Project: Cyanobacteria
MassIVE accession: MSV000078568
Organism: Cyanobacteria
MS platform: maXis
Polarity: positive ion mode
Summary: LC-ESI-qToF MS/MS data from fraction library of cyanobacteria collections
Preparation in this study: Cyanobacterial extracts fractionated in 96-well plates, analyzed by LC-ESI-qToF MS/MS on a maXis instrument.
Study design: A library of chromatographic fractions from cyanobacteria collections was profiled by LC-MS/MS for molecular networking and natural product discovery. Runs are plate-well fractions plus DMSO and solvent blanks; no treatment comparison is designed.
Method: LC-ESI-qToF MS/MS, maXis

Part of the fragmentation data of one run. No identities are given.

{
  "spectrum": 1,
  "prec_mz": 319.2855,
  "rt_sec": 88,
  "mz_array": [162.971, 240.986, 164.963, 242.981, 181.989, 116.969, 166.996, 180.982, 199.983, 291.926, 120.915, 139.868, 160.987, 198.993, 241.988, 317.236, 257.961, 148.974],
  "intensity_array": [100, 55, 18, 15, 9, 8, 8, 8, 8, 8, 7, 7, 7, 7, 7, 7, 7, 7]
}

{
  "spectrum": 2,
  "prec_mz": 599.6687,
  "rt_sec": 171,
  "mz_array": [140.142, 461.409, 440.970, 425.113, 305.086, 291.167, 297.137, 530.520, 520.007, 596.813, 205.990, 250.053, 481.948, 363.058, 521.974, 594.491, 348.306, 399.108],
  "intensity_array": [100, 57, 51, 48, 45, 43, 43, 43, 42, 41, 39, 38, 38, 37, 37, 37, 37, 37]
}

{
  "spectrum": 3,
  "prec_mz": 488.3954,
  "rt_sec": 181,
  "mz_array": [470.292, 413.272, 477.268, 135.048, 222.109, 227.182, 173.126, 238.124, 418.884, 406.104, 407.209, 236.169, 238.164, 426.901, 485.117, 227.143, 347.222, 263.116],
  "intensity_array": [100, 92, 67, 66, 65, 63, 61, 59, 59, 56, 55, 54, 52, 52, 51, 50, 50, 49]
}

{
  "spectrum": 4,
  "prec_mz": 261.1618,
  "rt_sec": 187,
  "mz_array": [197.055, 83.025, 165.050, 175.055, 164.085, 178.062, 133.100, 183.081, 153.928, 180.992, 208.908, 230.098, 212.122, 259.285, 134.953, 183.133, 201.084, 133.075],
  "intensity_array": [100, 94, 77, 77, 76, 76, 74, 73, 71, 71, 71, 71, 70, 70, 67, 67, 67, 65]
}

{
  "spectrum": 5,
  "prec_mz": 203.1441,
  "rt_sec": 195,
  "mz_array": [162.969, 159.956, 180.022, 155.096, 124.162, 173.120, 141.977, 165.129, 180.981, 116.980, 197.049, 121.103, 163.171, 183.025, 163.996, 150.948, 157.100, 201.073],
  "intensity_array": [100, 27, 25, 24, 22, 22, 21, 21, 19, 18, 18, 18, 18, 18, 17, 17, 17, 16]
}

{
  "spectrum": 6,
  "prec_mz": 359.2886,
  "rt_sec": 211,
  "mz_array": [357.206, 111.124, 135.081, 140.958, 190.082, 279.179, 209.071, 235.911, 108.961, 229.083, 340.093, 182.058, 281.178, 300.917, 177.090, 213.994, 280.201, 230.115],
  "intensity_array": [100, 88, 78, 78, 74, 73, 72, 72, 69, 66, 66, 65, 65, 64, 61, 61, 61, 59]
}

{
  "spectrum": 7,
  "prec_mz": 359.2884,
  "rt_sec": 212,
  "mz_array": [197.129, 181.085, 216.968, 150.094, 229.114, 116.970, 149.016, 214.918, 212.994, 347.785, 175.112, 235.040, 306.689, 321.052, 281.251, 280.003, 142.047, 143.991],
  "intensity_array": [100, 71, 71, 67, 67, 65, 65, 65, 64, 64, 62, 62, 60, 60, 58, 57, 54, 54]
}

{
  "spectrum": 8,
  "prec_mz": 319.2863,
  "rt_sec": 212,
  "mz_array": [162.971, 240.984, 180.981, 242.983, 127.075, 173.093, 266.070, 241.163, 123.085, 184.097, 215.142, 197.126, 145.106, 200.964, 149.135, 284.209, 144.089, 167.105],
  "intensity_array": [100, 47, 17, 15, 9, 9, 8, 8, 7, 7, 7, 7, 6, 6, 6, 6, 6, 6]
}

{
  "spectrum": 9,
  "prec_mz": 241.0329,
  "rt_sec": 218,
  "mz_array": [162.972, 180.982, 164.969, 203.077, 149.962, 215.055, 140.147, 144.042, 147.954, 162.842, 174.991, 210.131, 239.156, 224.018, 107.089, 116.969, 123.080, 195.177],
  "intensity_array": [100, 31, 10, 9, 9, 9, 9, 8, 8, 8, 8, 8, 7, 7, 7, 7, 7, 6]
}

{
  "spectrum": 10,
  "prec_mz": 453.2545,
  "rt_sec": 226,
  "mz_array": [289.074, 237.117, 376.223, 281.175, 230.082, 304.737, 135.039, 451.216, 315.150, 285.116, 297.130, 204.950, 180.991, 375.162, 185.148, 279.123, 435.387, 229.071],
  "intensity_array": [100, 78, 75, 72, 69, 69, 68, 67, 65, 64, 62, 61, 60, 60, 58, 58, 58, 57]
}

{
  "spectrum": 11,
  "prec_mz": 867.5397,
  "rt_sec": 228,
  "mz_array": [453.167, 454.169, 455.168, 456.169],
  "intensity_array": [100, 29, 11, 4]
}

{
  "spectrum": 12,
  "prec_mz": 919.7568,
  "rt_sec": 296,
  "mz_array": [633.367, 405.152, 211.068, 634.377, 393.158, 613.380, 372.170, 548.348, 313.168, 487.083, 233.047, 411.108, 636.388, 847.001, 608.328, 729.122, 331.160, 401.226],
  "intensity_array": [100, 63, 48, 34, 26, 26, 25, 25, 25, 24, 24, 24, 23, 23, 23, 23, 22, 22]
}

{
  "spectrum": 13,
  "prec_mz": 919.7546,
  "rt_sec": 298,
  "mz_array": [633.362, 501.250, 406.154, 313.177, 417.158, 331.155, 875.276, 347.145, 393.174, 634.370, 502.247, 503.294, 639.414, 323.171, 372.158, 496.282, 422.172, 633.533],
  "intensity_array": [100, 36, 29, 28, 28, 25, 25, 24, 24, 24, 22, 21, 20, 19, 19, 19, 19, 19]
}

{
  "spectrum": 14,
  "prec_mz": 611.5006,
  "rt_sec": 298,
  "mz_array": [211.063, 307.157, 229.075, 325.165, 383.169, 247.081, 343.179, 326.168, 308.159, 223.066, 230.076, 212.064, 193.052, 289.144, 232.076, 241.076, 353.154, 479.265],
  "intensity_array": [100, 63, 58, 53, 29, 25, 18, 17, 17, 15, 14, 14, 11, 11, 9, 9, 9, 8]
}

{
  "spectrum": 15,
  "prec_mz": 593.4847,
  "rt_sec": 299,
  "mz_array": [309.202, 207.098, 310.206, 149.093, 307.156],
  "intensity_array": [100, 22, 17, 8, 6]
}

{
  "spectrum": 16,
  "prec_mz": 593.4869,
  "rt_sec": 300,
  "mz_array": [309.203, 207.098, 310.205, 229.074, 291.185, 211.060, 155.105, 235.129, 125.094, 325.165, 149.095, 208.099, 343.176, 383.171, 479.264, 277.792],
  "intensity_array": [100, 30, 16, 8, 7, 7, 7, 6, 6, 6, 5, 5, 5, 5, 4, 4]
}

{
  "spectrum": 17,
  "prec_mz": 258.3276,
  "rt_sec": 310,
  "mz_array": [256.262, 245.080, 243.183, 178.194, 197.973, 135.074, 165.064, 239.178, 124.984, 197.023, 142.073, 219.093, 237.985, 179.962, 137.056, 142.166, 203.188, 207.167],
  "intensity_array": [100, 91, 84, 70, 70, 68, 68, 67, 66, 65, 59, 58, 57, 55, 54, 54, 54, 54]
}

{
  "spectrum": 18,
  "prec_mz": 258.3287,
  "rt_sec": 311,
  "mz_array": [215.078, 135.973, 189.161, 179.961, 168.079, 155.104, 234.946, 239.148, 238.224, 206.995, 170.924, 202.157, 239.177, 161.132, 256.070, 165.025, 175.956, 176.976],
  "intensity_array": [100, 98, 95, 91, 89, 84, 82, 82, 81, 77, 74, 68, 68, 67, 67, 65, 65, 61]
}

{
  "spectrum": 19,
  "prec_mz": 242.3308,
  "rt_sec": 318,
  "mz_array": [162.974, 113.132, 148.020, 160.996, 195.081, 114.951, 140.140, 100.048, 106.035, 223.126, 154.946, 99.048, 133.074, 200.243, 189.140, 142.017, 208.927, 163.969],
  "intensity_array": [100, 57, 42, 41, 38, 34, 33, 32, 32, 32, 31, 30, 30, 30, 29, 28, 28, 27]
}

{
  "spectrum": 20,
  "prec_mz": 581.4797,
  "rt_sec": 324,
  "mz_array": [242.280, 365.134, 344.223, 546.926, 383.214, 305.867, 204.919, 386.963, 226.953, 377.192, 251.205, 259.110, 347.176, 343.293, 375.196, 278.860, 280.204, 503.217],
  "intensity_array": [100, 95, 80, 67, 66, 63, 62, 61, 59, 59, 57, 57, 57, 54, 53, 51, 50, 49]
}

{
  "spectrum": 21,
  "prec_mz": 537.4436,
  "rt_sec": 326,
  "mz_array": [365.133, 193.117, 367.022, 261.087, 405.236, 111.037, 409.171, 135.006, 306.852, 372.886, 131.084, 342.898, 506.929, 202.085, 415.157, 162.973, 199.086, 310.313],
  "intensity_array": [100, 58, 57, 55, 55, 54, 52, 51, 51, 51, 49, 49, 49, 48, 48, 47, 47, 47]
}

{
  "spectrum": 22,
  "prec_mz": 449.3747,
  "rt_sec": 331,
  "mz_array": [365.135, 447.292, 177.026, 337.169, 390.285, 310.169, 423.070, 296.953, 128.062, 166.093, 372.164, 373.170, 429.059, 199.095, 385.069, 401.164, 231.093, 334.031],
  "intensity_array": [100, 84, 65, 62, 62, 60, 60, 57, 56, 56, 55, 55, 55, 54, 54, 54, 52, 52]
}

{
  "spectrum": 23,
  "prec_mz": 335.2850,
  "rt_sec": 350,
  "mz_array": [207.098, 160.989, 166.098, 208.102, 175.108, 317.208, 105.030, 215.139, 277.220, 135.120, 333.337, 178.994, 333.187, 138.067, 149.096, 152.075, 225.907, 163.080],
  "intensity_array": [100, 15, 15, 14, 14, 13, 12, 11, 10, 9, 8, 8, 8, 8, 7, 7, 7, 7]
}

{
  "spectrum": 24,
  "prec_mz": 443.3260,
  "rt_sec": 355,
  "mz_array": [365.134, 366.137, 145.068, 290.090, 441.763, 245.123, 293.046, 162.968, 365.320, 441.265, 201.054, 205.084, 195.119, 365.856, 401.164, 105.033, 148.986, 214.920],
  "intensity_array": [100, 36, 8, 7, 7, 7, 7, 7, 7, 6, 6, 6, 6, 6, 6, 6, 6, 6]
}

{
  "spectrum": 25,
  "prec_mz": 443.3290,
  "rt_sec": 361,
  "mz_array": [365.135, 366.140, 441.260, 285.143, 382.124, 399.154, 235.156, 441.763, 163.073, 105.031, 205.081, 219.110, 267.132, 410.686, 420.231, 241.070, 367.140, 44.931],
  "intensity_array": [100, 33, 17, 15, 10, 10, 10, 9, 9, 9, 9, 9, 9, 9, 9, 9, 8, 8]
}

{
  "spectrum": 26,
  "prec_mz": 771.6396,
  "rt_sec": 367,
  "mz_array": [767.553, 700.405, 159.117, 186.083, 440.233, 283.233, 337.108, 369.164, 767.521, 155.029, 277.184, 365.141, 299.086, 529.666, 226.946, 693.638, 134.019, 328.075],
  "intensity_array": [100, 49, 48, 46, 41, 40, 39, 39, 39, 38, 38, 38, 37, 37, 35, 35, 34, 33]
}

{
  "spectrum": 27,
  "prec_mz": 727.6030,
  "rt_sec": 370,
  "mz_array": [226.954, 275.130, 413.238, 724.439, 331.899, 662.172, 607.790, 375.172, 544.219, 684.381, 402.388, 726.020, 209.076, 234.991, 243.120, 351.273, 401.223, 415.053],
  "intensity_array": [100, 73, 70, 68, 66, 66, 65, 64, 64, 62, 59, 58, 57, 57, 57, 57, 57, 57]
}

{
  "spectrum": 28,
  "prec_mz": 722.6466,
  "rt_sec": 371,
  "mz_array": [226.943, 508.156, 313.138, 535.701, 291.225, 358.166, 445.253, 517.757, 522.927, 352.109, 163.072, 184.080, 365.137, 161.094, 247.214, 371.166, 387.205, 661.138],
  "intensity_array": [100, 100, 96, 94, 88, 88, 88, 86, 86, 84, 82, 82, 82, 80, 78, 78, 78, 78]
}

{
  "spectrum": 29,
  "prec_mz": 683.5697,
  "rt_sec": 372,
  "mz_array": [557.276, 636.342, 215.066, 228.751, 276.160, 414.230, 171.069, 405.251, 635.760, 372.182, 522.076, 399.228, 400.211, 401.240, 309.202, 191.048, 226.946, 416.164],
  "intensity_array": [100, 78, 75, 74, 68, 67, 66, 63, 62, 61, 61, 59, 59, 59, 58, 57, 55, 55]
}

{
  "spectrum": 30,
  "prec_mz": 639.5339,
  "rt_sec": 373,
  "mz_array": [365.137, 359.220, 301.139, 553.288, 366.136, 362.188, 396.153, 637.256, 239.094, 635.049, 478.758, 245.141, 184.120, 149.093, 351.221, 371.159, 333.148, 339.241],
  "intensity_array": [100, 88, 70, 67, 64, 58, 58, 56, 54, 53, 52, 51, 50, 49, 49, 49, 48, 47]
}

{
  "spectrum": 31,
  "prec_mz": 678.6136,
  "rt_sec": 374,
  "mz_array": [215.139, 132.986, 514.805, 276.167, 161.144, 397.163, 342.210, 133.083, 177.105, 261.058, 435.224, 497.146, 647.385, 429.315, 676.371, 116.063, 279.159, 310.205],
  "intensity_array": [100, 79, 79, 72, 71, 69, 68, 66, 65, 65, 65, 65, 65, 63, 63, 62, 62, 62]
}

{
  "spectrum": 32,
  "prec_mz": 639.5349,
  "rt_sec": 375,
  "mz_array": [365.132, 359.218, 335.190, 275.124, 317.106, 242.141, 391.180, 359.118, 376.207, 508.800, 258.115, 322.891, 553.299, 477.110, 525.157, 322.198, 235.126, 229.075],
  "intensity_array": [100, 64, 62, 44, 35, 33, 32, 31, 31, 31, 31, 31, 31, 30, 30, 29, 29, 28]
}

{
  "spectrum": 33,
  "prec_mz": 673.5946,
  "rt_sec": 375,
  "mz_array": [359.218, 337.233, 360.221, 173.051, 341.208, 191.070, 358.148, 361.241, 359.161, 671.333, 194.125, 217.082, 257.111, 218.089, 192.070, 228.105, 543.367, 159.120],
  "intensity_array": [100, 29, 21, 19, 16, 12, 12, 12, 11, 10, 10, 10, 9, 9, 8, 8, 8, 8]
}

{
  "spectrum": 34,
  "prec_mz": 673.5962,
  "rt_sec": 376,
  "mz_array": [359.216, 337.229, 360.221, 191.067, 361.236, 335.183, 341.204, 342.206, 187.067, 245.105, 338.238, 173.053, 233.115, 240.097, 366.139, 221.064, 191.104, 233.161],
  "intensity_array": [100, 28, 19, 12, 12, 8, 7, 7, 6, 6, 6, 6, 6, 5, 5, 4, 4, 4]
}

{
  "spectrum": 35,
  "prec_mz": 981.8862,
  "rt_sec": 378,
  "mz_array": [667.443, 239.095, 335.188, 353.199, 668.450, 535.331, 257.104, 439.237, 359.216, 351.187, 371.209, 673.457, 669.451, 341.208, 240.100, 258.110, 269.106, 354.202],
  "intensity_array": [100, 95, 76, 52, 41, 40, 39, 32, 30, 18, 17, 16, 15, 14, 14, 14, 12, 12]
}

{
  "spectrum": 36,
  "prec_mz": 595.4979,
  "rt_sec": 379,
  "mz_array": [279.230, 186.083, 331.169, 297.234, 593.461, 193.081, 263.239, 173.024, 137.021, 175.062, 128.039, 593.355, 365.244, 464.394, 465.230, 181.159, 257.099, 592.409],
  "intensity_array": [100, 98, 88, 85, 69, 62, 61, 59, 57, 57, 55, 55, 53, 53, 53, 52, 52, 52]
}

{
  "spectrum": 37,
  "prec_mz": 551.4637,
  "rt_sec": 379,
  "mz_array": [465.240, 216.095, 127.037, 337.221, 275.130, 353.212, 518.981, 199.095, 257.103, 239.086, 329.208, 365.156, 452.230, 549.424, 183.002, 293.125, 287.151, 295.080],
  "intensity_array": [100, 92, 89, 86, 84, 84, 84, 81, 81, 77, 76, 76, 74, 74, 71, 71, 68, 68]
}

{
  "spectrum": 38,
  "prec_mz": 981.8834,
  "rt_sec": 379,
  "mz_array": [667.445, 335.187, 239.095, 257.105, 353.199, 668.447, 535.326, 439.237, 359.214, 536.330, 336.191, 673.464, 354.203, 371.210, 275.116, 240.100, 669.444, 440.240],
  "intensity_array": [100, 95, 78, 64, 60, 40, 40, 35, 28, 22, 22, 21, 18, 17, 17, 15, 14, 14]
}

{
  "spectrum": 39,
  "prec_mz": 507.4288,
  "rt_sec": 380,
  "mz_array": [155.066, 421.212, 271.157, 235.125, 335.214, 317.110, 330.183, 221.079, 261.148, 214.118, 129.070, 150.067, 246.103, 287.148, 381.217, 334.242, 335.112, 354.144],
  "intensity_array": [100, 90, 65, 61, 61, 57, 57, 56, 55, 54, 52, 52, 52, 52, 52, 51, 51, 51]
}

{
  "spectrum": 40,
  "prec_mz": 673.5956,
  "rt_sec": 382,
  "mz_array": [359.216, 257.110, 361.230, 360.216, 337.235, 341.209, 243.088, 245.113, 358.193, 187.071, 338.237, 363.213, 261.066],
  "intensity_array": [100, 25, 21, 15, 9, 8, 5, 5, 5, 5, 5, 4, 4]
}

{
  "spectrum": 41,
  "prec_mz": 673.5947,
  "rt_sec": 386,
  "mz_array": [359.216, 337.235, 360.220, 217.083, 188.079, 361.226, 195.099, 341.206, 338.237, 177.125, 151.032, 342.212, 357.204, 203.066, 233.111, 103.984, 159.035, 187.104],
  "intensity_array": [100, 26, 22, 12, 11, 10, 8, 8, 7, 6, 6, 6, 6, 5, 5, 4, 4, 4]
}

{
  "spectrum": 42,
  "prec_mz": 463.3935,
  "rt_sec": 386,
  "mz_array": [219.094, 242.973, 244.968, 125.093, 180.999, 179.002, 459.318, 134.094, 128.042, 332.215, 156.077, 247.096, 211.068, 91.056, 191.181, 211.032, 290.982, 333.101],
  "intensity_array": [100, 84, 71, 59, 59, 53, 48, 47, 45, 43, 37, 34, 34, 32, 32, 32, 32, 31]
}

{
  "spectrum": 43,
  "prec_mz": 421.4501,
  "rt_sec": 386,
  "mz_array": [419.276, 405.371, 403.355, 406.371, 263.239, 161.131, 404.358, 179.172, 195.177, 245.228, 419.179, 288.165, 128.062, 165.168, 133.101, 211.081, 78.000, 385.346],
  "intensity_array": [100, 30, 25, 14, 13, 11, 10, 10, 10, 9, 8, 7, 7, 7, 7, 7, 7, 6]
}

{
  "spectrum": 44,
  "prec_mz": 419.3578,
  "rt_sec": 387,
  "mz_array": [403.361, 338.237, 405.377, 337.238, 291.118, 404.353, 297.283, 385.227, 385.340, 393.201, 339.236, 125.093, 191.187, 300.217, 235.245, 55.909, 155.104, 169.066],
  "intensity_array": [100, 93, 58, 58, 45, 36, 34, 29, 29, 29, 25, 24, 23, 23, 23, 23, 23, 23]
}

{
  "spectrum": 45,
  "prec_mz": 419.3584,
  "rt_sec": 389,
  "mz_array": [337.234, 359.211, 338.242, 403.351, 289.216, 291.112, 293.127, 155.069, 241.157, 279.053, 382.462, 403.177, 263.120, 321.122, 323.219, 246.125, 139.107, 195.100],
  "intensity_array": [100, 84, 56, 56, 53, 53, 46, 45, 41, 41, 41, 41, 40, 40, 40, 38, 37, 37]
}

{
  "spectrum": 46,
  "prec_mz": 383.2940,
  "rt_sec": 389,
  "mz_array": [323.197, 324.203, 179.070, 163.047, 134.101, 137.135, 313.193, 138.978, 139.114, 175.069, 215.171, 244.142, 100.082, 124.102, 126.027, 187.111, 211.062, 287.027],
  "intensity_array": [100, 22, 11, 8, 7, 6, 6, 6, 6, 6, 6, 6, 6, 6, 6, 6, 6, 5]
}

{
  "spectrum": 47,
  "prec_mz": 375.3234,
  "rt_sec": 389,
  "mz_array": [336.186, 202.000, 277.018, 170.074, 230.126, 261.241, 119.082, 154.161, 151.009, 209.041, 204.050, 105.064, 249.145, 279.160, 280.213, 165.982, 315.184, 123.082],
  "intensity_array": [100, 62, 59, 51, 51, 50, 50, 50, 46, 46, 42, 41, 41, 41, 41, 40, 40, 39]
}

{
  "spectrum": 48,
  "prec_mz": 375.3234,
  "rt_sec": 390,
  "mz_array": [207.098, 353.198, 211.060, 107.050, 145.105, 139.072, 149.018, 178.097, 247.124, 233.228, 354.189, 218.065, 229.068, 279.152, 279.232, 347.212, 372.216, 176.997],
  "intensity_array": [100, 85, 67, 58, 58, 54, 54, 52, 52, 51, 51, 50, 50, 49, 49, 48, 48, 46]
}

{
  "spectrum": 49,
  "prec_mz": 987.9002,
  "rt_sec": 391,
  "mz_array": [359.216, 673.461, 229.079, 341.204, 360.217, 674.464, 217.079, 211.062, 342.207, 675.470, 215.056, 212.064, 335.184, 668.448, 336.189, 231.082, 361.219, 230.079],
  "intensity_array": [100, 52, 38, 34, 23, 23, 18, 13, 9, 8, 7, 7, 6, 5, 5, 4, 4, 4]
}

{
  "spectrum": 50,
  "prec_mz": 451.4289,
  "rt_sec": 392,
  "mz_array": [433.330, 434.330, 245.222, 416.322, 415.321, 207.099, 275.199, 175.146, 159.117, 305.242, 337.234, 417.339, 155.104, 337.270, 281.243, 398.317, 109.101, 164.111],
  "intensity_array": [100, 41, 18, 17, 16, 15, 15, 13, 12, 12, 12, 12, 11, 10, 10, 10, 10, 10]
}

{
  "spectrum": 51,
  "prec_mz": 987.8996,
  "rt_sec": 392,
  "mz_array": [359.215, 673.464, 229.079, 341.206, 360.220, 674.465, 217.080, 335.189, 336.192, 675.466, 354.204, 669.448, 211.065, 342.208, 353.197],
  "intensity_array": [100, 58, 34, 24, 24, 23, 11, 10, 7, 7, 6, 6, 6, 5, 5]
}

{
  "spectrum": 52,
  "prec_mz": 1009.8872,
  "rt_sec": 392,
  "mz_array": [695.446, 229.080, 359.217, 381.197, 696.451, 217.079, 341.204, 697.463, 211.064, 335.182, 565.306, 690.424, 693.402, 342.211, 361.217, 699.468, 566.313, 698.505],
  "intensity_array": [100, 62, 61, 37, 35, 33, 30, 24, 21, 16, 16, 16, 14, 14, 13, 13, 12, 12]
}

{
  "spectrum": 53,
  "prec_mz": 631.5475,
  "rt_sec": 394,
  "mz_array": [319.224, 320.225, 337.233, 207.095, 335.183, 337.131, 211.065, 316.221, 319.281, 321.238, 338.257],
  "intensity_array": [100, 23, 12, 9, 6, 5, 5, 5, 4, 4, 4]
}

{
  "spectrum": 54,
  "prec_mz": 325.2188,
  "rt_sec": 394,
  "mz_array": [211.064, 229.074, 180.067, 286.310, 155.106, 323.251, 218.098, 316.716, 105.067, 151.110, 251.132, 93.072, 137.096, 325.215, 173.072, 123.010, 171.061, 181.077],
  "intensity_array": [100, 91, 85, 67, 57, 48, 46, 44, 43, 42, 42, 41, 41, 41, 40, 40, 40, 40]
}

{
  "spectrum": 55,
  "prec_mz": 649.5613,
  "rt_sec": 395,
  "mz_array": [337.233, 207.098, 338.237, 335.190, 208.099, 353.194, 507.302, 206.087, 336.190, 246.102, 331.226, 388.080, 235.123, 323.163, 300.993, 541.416, 138.100, 152.078],
  "intensity_array": [100, 50, 32, 16, 9, 8, 7, 7, 6, 5, 4, 4, 4, 4, 4, 4, 4, 4]
}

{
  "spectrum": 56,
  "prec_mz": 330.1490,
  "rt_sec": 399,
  "mz_array": [254.163, 233.165, 290.304, 55.985, 188.033, 220.184, 266.073, 161.066, 142.014, 154.099, 111.084, 265.894, 267.158, 271.308, 241.185, 279.093, 151.147, 175.951],
  "intensity_array": [100, 95, 95, 91, 91, 91, 91, 87, 84, 82, 76, 76, 76, 76, 75, 75, 73, 71]
}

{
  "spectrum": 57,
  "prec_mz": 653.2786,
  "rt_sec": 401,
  "mz_array": [346.059, 343.225, 347.063, 344.223, 345.231, 349.056, 384.213, 213.090, 226.902, 199.110, 348.059, 321.202, 229.075, 340.182, 126.059, 337.102, 349.100, 349.264],
  "intensity_array": [100, 34, 27, 12, 7, 6, 6, 6, 6, 5, 5, 5, 5, 5, 4, 4, 4, 4]
}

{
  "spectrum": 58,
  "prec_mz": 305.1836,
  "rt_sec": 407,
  "mz_array": [291.101, 303.229, 287.233, 303.190, 119.082, 303.159, 121.990, 212.094, 187.109, 238.107, 243.108, 226.138, 291.910, 101.060, 117.066, 145.100, 271.121, 196.116],
  "intensity_array": [100, 100, 92, 89, 76, 73, 72, 72, 70, 70, 70, 66, 66, 65, 65, 64, 64, 62]
}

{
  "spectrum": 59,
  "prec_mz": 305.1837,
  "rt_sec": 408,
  "mz_array": [147.117, 156.042, 151.049, 133.101, 259.206, 105.064, 208.211, 225.071, 181.058, 257.193, 125.100, 190.167, 211.171, 229.201, 291.094, 195.089, 303.132, 247.234],
  "intensity_array": [100, 74, 66, 62, 60, 57, 57, 55, 53, 53, 51, 51, 51, 51, 51, 49, 48, 46]
}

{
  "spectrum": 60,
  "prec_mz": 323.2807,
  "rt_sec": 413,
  "mz_array": [249.144, 149.093, 305.248, 180.110, 209.114, 321.246, 193.120, 150.094, 305.209, 121.063, 194.124, 221.151, 137.129, 223.174, 119.085, 222.114, 250.151, 321.172],
  "intensity_array": [100, 80, 60, 52, 49, 34, 32, 28, 24, 22, 19, 18, 17, 16, 16, 16, 16, 15]
}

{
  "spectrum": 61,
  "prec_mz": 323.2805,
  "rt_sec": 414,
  "mz_array": [221.114, 149.093, 180.112, 305.208, 305.246, 249.147, 235.131, 181.115, 151.072, 209.115, 321.239, 193.118, 306.212, 222.120, 179.105, 195.103, 136.050, 183.143],
  "intensity_array": [100, 86, 57, 24, 19, 15, 15, 13, 11, 11, 11, 10, 9, 8, 7, 7, 7, 7]
}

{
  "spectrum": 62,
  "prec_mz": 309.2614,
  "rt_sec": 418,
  "mz_array": [165.052, 307.211, 235.115, 229.072, 230.889, 243.035, 291.211, 110.107, 123.076, 137.099, 274.261, 165.131, 309.264, 105.066, 230.258, 288.978, 157.106, 200.103],
  "intensity_array": [100, 91, 54, 48, 48, 48, 48, 44, 44, 43, 43, 42, 42, 41, 41, 41, 39, 39]
}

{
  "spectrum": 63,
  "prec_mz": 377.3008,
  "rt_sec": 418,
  "mz_array": [375.250, 375.203, 301.129, 311.213, 337.267, 278.197, 280.922, 253.200, 253.149, 315.214, 180.005, 375.294, 342.193, 250.090, 334.674, 283.228],
  "intensity_array": [100, 99, 59, 56, 53, 50, 49, 46, 42, 42, 41, 41, 40, 38, 37, 36]
}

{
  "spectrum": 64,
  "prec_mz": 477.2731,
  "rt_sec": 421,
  "mz_array": [444.180, 445.185, 355.110, 377.228, 322.195, 448.196, 361.244, 191.107, 341.108, 379.236, 330.196, 333.295, 444.026, 192.880, 278.196, 452.224, 445.251, 305.082],
  "intensity_array": [100, 32, 27, 20, 8, 8, 7, 7, 7, 7, 7, 7, 7, 7, 7, 7, 7, 7]
}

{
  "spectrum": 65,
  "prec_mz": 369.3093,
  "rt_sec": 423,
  "mz_array": [229.057, 333.273, 245.114, 212.153, 239.141, 283.161, 137.057, 309.210, 193.077, 179.090, 231.040, 225.902, 292.173, 195.101, 323.232, 206.086, 147.014, 249.068],
  "intensity_array": [100, 95, 88, 86, 84, 81, 78, 78, 75, 73, 72, 69, 69, 67, 67, 66, 64, 64]
}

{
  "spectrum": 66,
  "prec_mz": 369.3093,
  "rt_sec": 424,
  "mz_array": [225.114, 155.082, 325.171, 215.056, 107.083, 329.177, 367.219, 153.003, 252.131, 99.969, 335.257, 192.097, 309.223, 170.080, 330.992, 367.280, 246.022, 347.204],
  "intensity_array": [100, 80, 76, 73, 70, 68, 68, 66, 66, 65, 65, 61, 61, 59, 59, 59, 58, 58]
}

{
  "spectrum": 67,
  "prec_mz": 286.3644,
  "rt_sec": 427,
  "mz_array": [284.330, 147.123, 284.298, 269.231, 121.095, 164.150, 232.085, 260.109, 189.075, 152.147, 254.094, 161.985, 270.079, 238.244, 140.921, 130.157, 200.988, 243.134],
  "intensity_array": [100, 25, 25, 20, 20, 19, 19, 19, 18, 17, 17, 16, 16, 14, 14, 13, 13, 13]
}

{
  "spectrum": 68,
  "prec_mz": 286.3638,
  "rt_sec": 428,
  "mz_array": [284.332, 284.290, 220.932, 143.089, 261.112, 269.236, 232.080, 219.141, 247.145, 90.975, 173.070, 255.152, 267.121, 201.123, 122.059, 237.220, 241.938, 252.925],
  "intensity_array": [100, 35, 28, 23, 22, 21, 21, 20, 20, 20, 20, 20, 19, 18, 18, 18, 18, 18]
}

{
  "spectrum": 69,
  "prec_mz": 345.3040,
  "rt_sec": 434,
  "mz_array": [240.226, 174.059, 326.339, 327.201, 319.302, 274.113, 223.157, 131.080, 163.110, 246.144, 184.109, 152.951, 163.069, 165.026, 206.879, 285.225, 314.894, 343.230],
  "intensity_array": [100, 86, 86, 77, 76, 71, 64, 63, 63, 63, 62, 60, 58, 58, 58, 56, 56, 56]
}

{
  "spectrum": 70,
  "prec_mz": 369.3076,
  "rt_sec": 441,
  "mz_array": [367.221, 367.276, 139.034, 321.215, 126.980, 354.374, 103.956, 338.337, 350.267, 190.004, 300.254, 313.247, 211.986, 113.977, 240.147, 292.246, 219.106, 309.210],
  "intensity_array": [100, 62, 54, 46, 40, 37, 36, 36, 36, 36, 32, 32, 32, 31, 31, 31, 30, 30]
}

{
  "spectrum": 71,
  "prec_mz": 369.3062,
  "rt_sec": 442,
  "mz_array": [139.036, 367.219, 367.275, 311.148, 212.088, 192.109, 289.248, 324.315, 144.084, 181.105, 327.218, 329.186, 276.141, 366.741, 366.314, 231.048, 283.133, 351.158],
  "intensity_array": [100, 86, 70, 53, 46, 45, 39, 39, 38, 38, 38, 38, 37, 37, 36, 36, 36, 36]
}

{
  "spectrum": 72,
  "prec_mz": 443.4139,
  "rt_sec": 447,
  "mz_array": [281.221, 331.284, 341.287, 295.197, 441.796, 327.884, 159.081, 215.031, 213.065, 371.252, 217.128, 324.201, 368.225, 342.052, 369.115, 375.212, 377.211, 223.062],
  "intensity_array": [100, 98, 95, 85, 84, 81, 79, 79, 77, 77, 76, 76, 74, 73, 68, 68, 68, 66]
}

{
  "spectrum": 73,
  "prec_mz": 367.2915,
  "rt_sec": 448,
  "mz_array": [365.136, 365.266, 235.130, 177.124, 153.087, 325.220, 64.090, 339.312, 131.083, 287.156, 365.226, 327.199, 324.298, 325.942, 345.210, 350.768, 365.199, 292.931],
  "intensity_array": [100, 83, 76, 60, 47, 27, 27, 26, 25, 24, 24, 22, 21, 21, 21, 21, 21, 20]
}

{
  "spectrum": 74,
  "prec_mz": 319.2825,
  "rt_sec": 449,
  "mz_array": [274.164, 145.094, 149.117, 299.152, 287.162, 115.031, 119.085, 208.030, 295.139, 156.089, 273.170, 103.025, 221.111, 243.139, 155.927, 239.155, 239.106, 296.868],
  "intensity_array": [100, 98, 89, 88, 82, 81, 81, 81, 81, 79, 79, 77, 77, 77, 75, 75, 72, 70]
}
